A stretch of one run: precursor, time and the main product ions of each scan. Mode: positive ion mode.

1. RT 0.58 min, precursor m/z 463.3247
88.0812[14]|116.9637[9]|195.0410[18]|293.1836[37]|376.2616[100]|376.2831[21]|445.0065[18]|445.2803[18]

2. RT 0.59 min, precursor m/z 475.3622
100.1147[11]|165.0898[4]|235.0629[1]|256.9727[1]|280.0922[1]|293.1788[3]|307.1869[1]|355.0760[6]|358.2530[2]|376.2599[61]|376.2872[2]|376.2976[2]|399.2095[2]|414.9533[2]|415.2078[44]|415.2551[2]|475.3641[100]

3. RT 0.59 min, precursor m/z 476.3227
59.0662[6]|101.0732[43]|376.2659[30]|377.2700[100]|415.2014[93]|415.9568[31]|416.2114[39]

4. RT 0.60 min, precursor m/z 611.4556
195.0355[3]|203.1418[2]|219.1749[28]|235.0834[1]|356.0788[2]|376.2605[56]|398.2476[2]|611.4527[100]

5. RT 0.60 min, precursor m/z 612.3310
116.9701[8]|195.0363[33]|219.1768[4]|237.0842[100]|314.1559[6]|346.0195[2]|377.2666[7]

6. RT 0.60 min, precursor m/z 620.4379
99.0794[3]|245.1299[4]|245.1648[8]|245.1874[100]|414.2324[3]|462.2010[4]|576.1990[3]|611.2561[5]|620.4427[61]

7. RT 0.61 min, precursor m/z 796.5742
376.2609[39]|421.3185[100]|796.5776[12]

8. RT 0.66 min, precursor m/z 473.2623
59.0641[26]|116.9680[1]|195.0350[9]|195.0581[2]|237.0804[3]|266.9636[1]|279.0913[11]|279.2092[1]|353.2072[1]|377.0424[1]|390.9680[7]|396.2336[1]|413.0408[2]|413.0876[2]|427.1043[1]|432.1839[2]|432.2183[1]|473.2637[100]

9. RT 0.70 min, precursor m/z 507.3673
115.0832[3]|116.9666[5]|130.1594[2]|132.1141[30]|134.9781[2]|189.1676[3]|195.0337[41]|196.0372[9]|313.1637[6]|335.0507[17]|339.2428[6]|376.2578[29]|386.9799[17]|391.1119[39]|447.1672[100]|453.3343[5]|471.3419[9]|489.3546[35]|490.3213[7]|490.3432[7]|490.3652[8]|507.3748[46]

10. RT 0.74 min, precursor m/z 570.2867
116.9687[16]|134.9774[2]|195.0358[100]|570.2883[74]

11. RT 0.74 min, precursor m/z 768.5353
376.2598[100]|393.2869[58]|751.5117[9]|768.5379[17]

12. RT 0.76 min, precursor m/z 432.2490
71.0544[3]|116.9721[4]|119.0824[2]|119.0910[5]|175.0161[15]|195.0354[24]|196.0465[19]|237.0780[5]|238.0892[23]|269.1875[4]|275.0724[8]|331.1288[42]|378.2949[6]|387.1907[100]|390.9715[33]|390.9893[8]|391.1661[12]|396.2957[14]|408.9861[7]|415.2021[14]|415.2221[7]|432.2505[80]

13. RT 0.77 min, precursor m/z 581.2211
116.9680[13]|134.9785[3]|195.0353[100]|295.1056[4]|581.2237[64]

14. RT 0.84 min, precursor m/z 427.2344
59.0636[41]|59.0676[18]|59.0853[6]|148.8906[20]|232.9927[13]|324.9561[22]|427.2372[100]

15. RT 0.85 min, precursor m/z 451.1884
129.0674[4]|147.0216[6]|147.1213[2]|165.0296[7]|175.0158[27]|227.0432[5]|231.0760[8]|275.0688[21]|321.0356[3]|331.1325[100]|339.0339[8]|369.1790[10]|377.0886[41]|387.1900[57]|390.9686[23]|390.9795[9]|395.1010[75]|433.1546[57]

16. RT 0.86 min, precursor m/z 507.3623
116.9692[6]|147.0187[3]|175.0187[3]|195.0360[23]|321.0280[5]|331.1320[13]|335.2472[2]|339.0435[2]|345.2502[4]|377.0870[15]|387.1853[12]|387.1953[3]|395.1023[21]|405.9517[7]|433.1447[12]|433.1622[13]|447.2024[7]|451.1646[100]|451.2137[3]|507.3627[24]

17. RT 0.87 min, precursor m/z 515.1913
409.1691[38]|409.1998[5]|455.0061[7]|473.1455[56]|515.1901[100]

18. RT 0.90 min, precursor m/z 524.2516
175.0169[2]|331.1313[15]|339.0340[2]|369.1862[3]|377.0892[6]|387.1916[6]|395.1032[17]|433.1501[6]|433.1697[3]|451.1648[100]|451.2104[4]|507.2273[8]|524.2526[5]

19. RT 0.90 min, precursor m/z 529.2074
409.1716[12]|409.1860[10]|473.1469[100]|507.1901[4]|529.2068[31]

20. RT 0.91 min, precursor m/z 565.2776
59.0659[2]|116.9687[5]|195.0371[36]|268.9496[2]|295.0060[4]|310.9960[7]|329.0081[21]|353.0414[4]|371.0552[100]|509.2172[6]|565.2806[24]

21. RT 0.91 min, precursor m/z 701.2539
116.9681[8]|152.9907[2]|195.0360[67]|451.1663[11]|645.1930[14]|701.2581[100]

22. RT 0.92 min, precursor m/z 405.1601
116.9669[20]|119.0273[5]|175.0164[11]|195.0351[49]|231.0802[7]|293.0303[13]|349.0954[99]|349.1242[12]|387.0495[3]|405.1586[100]

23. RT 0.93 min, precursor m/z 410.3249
71.0881[11]|115.0723[17]|149.0230[100]|151.1478[4]|167.0331[11]|195.0327[16]|195.0465[8]|279.1604[43]|357.2751[11]|375.2929[33]|393.2273[50]|393.2643[23]|393.2913[45]|410.3277[23]

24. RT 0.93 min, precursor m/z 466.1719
57.0749[5]|272.2595[6]|337.0255[35]|393.0870[100]|449.1554[78]

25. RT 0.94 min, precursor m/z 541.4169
59.0624[12]|195.0370[10]|345.1415[12]|425.1164[100]|481.1729[89]|481.3254[14]|482.2265[38]

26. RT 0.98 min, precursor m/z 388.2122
147.1167[13]|175.0140[35]|194.0520[4]|195.0328[15]|196.0421[6]|315.1390[100]|371.1962[88]|371.2287[31]|388.2081[60]

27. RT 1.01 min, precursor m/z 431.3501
59.0679[4]|116.9681[24]|134.9773[3]|195.0352[80]|217.0176[3]|237.0833[100]|293.1862[3]|301.2344[6]|310.9455[3]|371.1971[8]|371.2144[6]|413.3075[4]

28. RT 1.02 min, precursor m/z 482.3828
113.0006[7]|116.9683[32]|133.0992[6]|141.1208[6]|195.0380[97]|196.0417[2]|227.1579[10]|279.2386[14]|303.2270[9]|314.1219[9]|315.2336[6]|327.2793[9]|331.2634[6]|383.3354[7]|393.3146[14]|401.3398[22]|411.3248[22]|419.3595[16]|426.1214[41]|429.3323[100]|447.3437[98]|465.3510[58]|465.3721[18]|482.3811[64]

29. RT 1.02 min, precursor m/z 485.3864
253.9810[44]|291.2019[47]|292.2054[63]|424.9774[38]|450.3615[20]|468.3814[100]

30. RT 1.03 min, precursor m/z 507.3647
101.0869[3]|116.9592[5]|116.9663[2]|195.0360[17]|195.0480[6]|195.0632[2]|339.2595[27]|395.0986[6]|451.1575[14]|507.3648[100]

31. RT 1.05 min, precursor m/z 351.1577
165.0735[6]|193.0634[71]|195.0326[4]|215.0851[4]|231.0737[11]|233.0582[13]|259.0749[21]|277.0836[100]|295.0867[10]|351.1592[26]

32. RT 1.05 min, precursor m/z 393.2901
115.0742[3]|149.0226[33]|167.0339[6]|195.0329[7]|219.1728[7]|291.2351[4]|292.2162[6]|293.1815[3]|302.1849[12]|315.2698[10]|352.1794[4]|357.2785[4]|375.2902[8]|376.2598[100]|376.3020[4]|393.2885[19]

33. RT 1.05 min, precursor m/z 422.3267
81.0709[3]|293.0361[6]|349.0962[42]|349.1172[3]|377.2658[2]|405.1539[12]|422.3260[100]

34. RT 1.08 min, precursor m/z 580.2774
104.1072[7]|341.1892[1]|386.2230[4]|499.9739[2]|520.1534[6]|521.1910[11]|521.2256[18]|580.2813[100]

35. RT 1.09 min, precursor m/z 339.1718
98.9766[8]|128.0603[2]|158.9958[11]|180.9755[10]|227.0426[41]|256.9627[100]|274.9716[9]|279.0249[6]|283.1109[47]|297.9623[13]|303.2291[10]|339.1745[78]

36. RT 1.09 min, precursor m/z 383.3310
338.9944[6]|383.3354[100]

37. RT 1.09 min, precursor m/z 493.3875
59.0608[20]|116.9727[9]|184.0752[35]|195.0347[94]|433.1230[71]|449.1487[100]

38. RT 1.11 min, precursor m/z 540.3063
104.1084[5]|146.9837[2]|481.2297[61]|499.2777[5]|540.3020[100]

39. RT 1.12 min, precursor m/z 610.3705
184.0755[27]|195.0551[3]|221.0845[9]|266.9897[2]|267.0068[5]|281.0520[4]|296.0467[2]|355.0463[2]|355.0671[14]|400.9828[3]|415.2065[5]|416.2172[17]|425.1122[1]|481.1801[14]|593.2606[19]|610.3686[100]

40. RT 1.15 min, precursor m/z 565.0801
116.9690[5]|195.0356[26]|268.9491[4]|310.9976[5]|329.0101[15]|353.0459[3]|371.0537[100]|565.0845[6]

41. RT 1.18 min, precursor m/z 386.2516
85.0304[19]|165.0884[34]|165.1408[26]|179.1077[36]|207.1039[10]|223.0938[41]|225.1095[15]|249.1475[21]|253.1007[32]|281.1732[100]|323.2232[24]

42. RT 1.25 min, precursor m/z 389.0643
116.9687[35]|134.9789[4]|152.9874[3]|195.0357[100]|371.0535[15]|389.0677[6]

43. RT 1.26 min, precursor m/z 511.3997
59.0672[1]|195.0359[11]|353.3039[11]|390.9745[4]|390.9863[11]|415.3562[4]|439.3682[12]|457.3711[8]|475.3745[19]|494.3782[4]|511.3933[100]

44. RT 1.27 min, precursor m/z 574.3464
54.0350[2]|83.0485[2]|104.1072[2]|135.0215[14]|147.0800[2]|150.0260[3]|159.0205[3]|176.0098[40]|184.0704[13]|195.0334[3]|204.0416[27]|222.0586[4]|228.0373[2]|274.0845[6]|304.0868[2]|323.1784[4]|353.2018[11]|368.0636[50]|368.0886[4]|385.2793[13]|494.4362[3]|515.2250[5]|515.2770[38]|515.3057[3]|533.3507[2]|574.3428[100]

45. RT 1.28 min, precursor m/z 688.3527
104.1104[4]|184.0741[13]|311.2564[4]|476.3094[5]|494.3234[100]|520.3381[14]|585.2062[3]|604.3660[4]|688.3484[8]

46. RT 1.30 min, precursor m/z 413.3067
148.8881[4]|184.0728[17]|232.9846[79]|277.2259[10]|293.0046[77]|311.0204[27]|378.3162[18]|413.3015[100]

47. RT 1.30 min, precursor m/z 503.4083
95.0859[2]|119.0871[3]|361.2736[13]|361.3021[4]|362.2748[100]|444.2544[4]|447.1646[2]|467.3872[10]|485.2673[10]|485.3994[3]|503.4026[26]

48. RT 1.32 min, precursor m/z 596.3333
132.0460[3]|184.0742[38]|197.9911[3]|244.0355[4]|259.0146[1]|502.2588[3]|550.1662[7]|596.3367[100]

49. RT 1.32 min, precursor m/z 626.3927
104.1070[5]|184.0720[12]|184.0837[3]|505.1878[3]|510.2888[2]|544.3550[4]|550.3195[3]|568.3376[100]|626.3862[10]

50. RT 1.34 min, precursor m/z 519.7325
111.0407[2]|173.1334[9]|184.0738[90]|455.3949[20]|483.3847[5]|501.3989[100]|502.3315[59]|502.3539[26]

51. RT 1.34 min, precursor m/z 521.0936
86.0990[5]|104.1086[24]|125.0001[8]|166.0634[3]|184.0736[100]|185.0765[7]|258.1151[4]|337.2670[4]|502.3303[48]|503.3374[16]|503.3593[4]|518.6945[3]|518.7037[5]

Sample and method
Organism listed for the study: Homo sapiens/Rattus norvegicus
Sample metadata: method: QTOF positive mode
Dataset: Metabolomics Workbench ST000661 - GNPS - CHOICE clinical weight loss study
